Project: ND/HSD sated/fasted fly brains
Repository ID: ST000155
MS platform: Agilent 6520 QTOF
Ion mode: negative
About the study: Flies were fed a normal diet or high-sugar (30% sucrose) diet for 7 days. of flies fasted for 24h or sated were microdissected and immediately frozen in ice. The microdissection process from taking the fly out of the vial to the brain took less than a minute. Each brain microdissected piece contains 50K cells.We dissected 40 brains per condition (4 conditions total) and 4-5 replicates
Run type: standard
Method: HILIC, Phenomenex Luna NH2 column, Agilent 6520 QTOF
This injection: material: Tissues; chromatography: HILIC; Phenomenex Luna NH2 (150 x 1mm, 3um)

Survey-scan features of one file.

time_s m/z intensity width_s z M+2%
111 404.313 6.1e2 6 - -
112 270.885 1.3e3 6 - -
112 177.040 1.2e3 57 - -
112 370.867 1.2e3 8 - -
112 134.972 7.8e2 28 - -
112 274.882 7.0e2 19 - -
112 274.053 6.5e2 13 - -
113 214.914 1.2e3 13 - -
113 94.981 7.1e2 27 - -
114 396.862 8.8e2 4 - -
114 196.906 8.8e2 11 - -
114 122.968 7.2e2 12 - -
115 193.054 1.8e3 76 - -
115 293.890 8.4e2 16 - -
116 233.043 1.4e3 16 - -
116 571.494 7.2e2 33 - -
117 176.928 9.5e2 41 - -
117 254.960 8.9e2 19 - -
118 268.901 7.1e2 17 - -
118 354.857 6.9e2 9 - -
119 300.928 6.2e2 18 - -
120 121.030 1.3e3 18 - -
120 270.882 1.2e3 13 - -
120 563.553 6.2e2 11 - -
121 404.311 1.1e3 8 - -
121 246.938 8.8e2 22 - -
122 599.527 1.5e3 27 1 -
122 595.546 6.4e2 13 - -
123 404.307 1.1e3 29 - -
123 254.955 6.2e2 14 - -
124 403.316 8.2e2 21 - -
125 623.572 9.4e2 33 - -
125 398.333 6.1e2 17 - -
126 627.560 8.3e2 25 - -
126 287.909 6.7e2 7 - -
128 591.583 7.3e2 13 - -
129 563.551 1.2e3 21 1 -
129 223.131 6.6e2 15 - -
130 247.042 9.3e2 11 - -
131 397.351 8.1e2 27 - -
131 253.031 7.7e2 16 - -
131 412.342 6.3e2 26 - -
132 428.345 1.2e3 22 - -
132 350.306 1.1e3 19 - -
132 209.065 6.9e2 7 - -
133 338.333 1.9e3 20 - -
135 168.962 1.1e3 16 - -
135 334.311 1.0e3 24 - -
136 364.358 7.6e2 11 - -
136 193.045 7.5e2 9 - -
137 309.299 9.5e2 19 - -
139 98.952 7.9e2 27 - -
140 386.816 6.1e2 37 - -
143 350.309 8.1e2 14 - -
145 367.342 1.0e3 11 - -
146 123.012 1.7e3 14 - -
146 285.047 1.3e3 15 - -
146 254.905 9.4e2 13 - -
146 1010.020 8.9e2 10 - -
147 152.931 1.9e3 30 - -
147 177.042 1.1e3 19 - -
147 199.169 8.4e2 40 - -
147 332.887 6.5e2 9 - -
147 230.912 6.2e2 7 - -
148 173.076 1.1e3 13 - -
148 354.850 7.9e2 10 - -
149 370.868 1.7e3 10 - -
149 855.977 1.1e3 15 - -
149 253.023 9.1e2 6 - -
149 285.093 7.6e2 6 - -
149 368.322 7.1e2 10 - -
149 403.314 6.2e2 17 - -
150 1031.981 1.7e3 16 1 -
150 121.034 1.5e3 21 - -
150 176.930 1.1e3 20 - -
150 293.890 1.1e3 9 - -
150 129.092 1.0e3 24 - -
150 963.003 9.8e2 12 - -
150 242.177 9.8e2 9 - -
150 807.991 9.1e2 19 - -
150 827.985 8.7e2 11 - -
150 312.988 8.7e2 10 - -
150 214.910 6.9e2 7 - -
150 452.819 6.7e2 11 - -
150 581.962 6.7e2 11 - -
150 896.017 6.5e2 12 - -
150 134.973 6.2e2 16 - -
151 294.889 1.4e3 10 - -
151 413.104 1.3e3 12 - -
151 274.880 1.2e3 9 - -
151 138.937 1.2e3 18 - -
151 253.021 1.1e3 12 - -
151 212.910 7.4e2 43 - -
152 257.926 8.3e2 12 - -
152 112.984 7.8e2 33 - -
152 256.231 7.5e2 12 - -
153 352.856 1.9e3 12 - -
153 691.977 1.6e3 19 - -
153 1016.990 1.6e3 18 - -
153 261.061 1.3e3 11 - -
153 940.002 1.3e3 15 - -
153 1010.031 1.2e3 10 - -
153 867.004 1.1e3 17 - -
153 994.029 1.1e3 17 1 -
153 335.900 8.8e2 11 - -
153 605.997 8.7e2 20 - -
153 1017.978 6.6e2 19 - -
154 171.138 1.7e3 46 - -
154 120.038 1.5e3 14 - -
154 1034.992 1.5e3 16 - -
154 247.049 1.4e3 14 - -
154 270.880 1.3e3 24 - -
154 866.008 1.2e3 14 - -
154 161.029 1.1e3 11 - -
154 374.845 1.1e3 11 - -
154 137.935 1.1e3 14 - -
154 138.019 9.1e2 21 - -
154 1008.032 7.7e2 12 - -
154 984.993 7.5e2 12 - -
155 212.074 1.6e3 20 - -
155 254.905 8.5e2 5 - -
155 1036.064 7.7e2 6 - -
155 307.077 7.4e2 8 - -
155 185.154 6.2e2 30 - -
156 115.076 1.5e3 17 - -
156 241.073 1.5e3 46 - -
156 256.090 1.3e3 15 - -
156 827.991 9.3e2 3 - -
157 362.291 1.4e3 5 - -
157 381.111 7.5e2 5 - -
160 435.082 8.9e2 13 - -
162 210.917 1.7e3 18 - -
163 330.912 7.3e2 16 - -
163 241.216 6.7e2 13 - -
165 215.052 9.0e2 10 - -
166 409.094 9.5e2 13 - -
170 412.107 1.2e3 11 - -
170 121.030 7.3e2 30 - -
170 152.932 7.2e2 29 - -
170 1031.979 6.5e2 35 - -
171 194.938 1.5e3 55 - -
171 256.235 7.4e2 50 - -
172 287.056 1.6e3 49 - -
175 435.151 1.5e3 23 - -
175 257.923 6.8e2 28 - -
176 289.054 8.4e2 13 - -
177 305.081 1.3e3 5 - -
177 414.105 6.7e2 19 - -
179 263.049 7.6e2 11 - -
180 969.000 8.2e2 115 - -
181 199.170 6.9e2 44 - -
182 292.888 7.0e2 15 - -
183 380.904 6.4e2 20 - -
184 254.905 7.8e2 10 - -
185 261.059 7.1e2 19 - -
186 286.912 7.4e2 15 - -
186 205.157 6.3e2 10 - -
191 376.132 7.7e2 11 - -
192 208.934 1.6e3 63 - -
192 141.016 1.1e3 28 - -
192 192.901 8.0e2 16 - -
193 212.910 6.3e2 46 - -
193 138.939 6.1e2 9 - -
194 210.921 1.5e3 27 - -
194 112.985 6.1e2 35 - -
196 285.046 1.1e3 44 - -
196 114.925 6.2e2 22 - -
197 191.056 6.2e2 18 - -
199 227.201 7.3e2 36 - -
199 176.926 6.5e2 9 - -
200 336.898 1.1e3 51 1 -
201 468.993 6.9e2 9 - -
204 292.889 7.8e2 29 - -
205 292.893 8.9e2 18 - -
205 233.046 8.8e2 56 - -
207 435.080 6.9e2 25 - -
207 272.061 6.2e2 8 - -
208 210.918 1.4e3 32 - -
208 314.043 7.0e2 6 - -
210 468.994 9.3e2 21 - -
210 191.055 6.7e2 13 - -
210 152.035 6.6e2 17 - -
212 177.041 9.3e2 42 - -
215 192.903 1.1e3 24 - -
216 288.991 7.0e2 17 - -
217 285.045 8.5e2 18 - -
217 152.932 6.8e2 9 - -
219 253.020 7.6e2 33 - -
220 248.044 1.3e3 24 - -
221 186.974 7.3e2 33 - -
221 138.018 6.5e2 22 - -
222 118.980 7.2e2 21 - -
222 256.236 6.5e2 14 - -
223 272.065 8.5e2 13 - -
225 609.072 8.9e2 14 - -
229 395.248 7.9e2 10 - -
230 194.937 1.2e3 10 - -
231 653.298 1.4e3 21 1 -
231 321.209 1.2e3 13 - -
231 198.954 7.2e2 29 - -
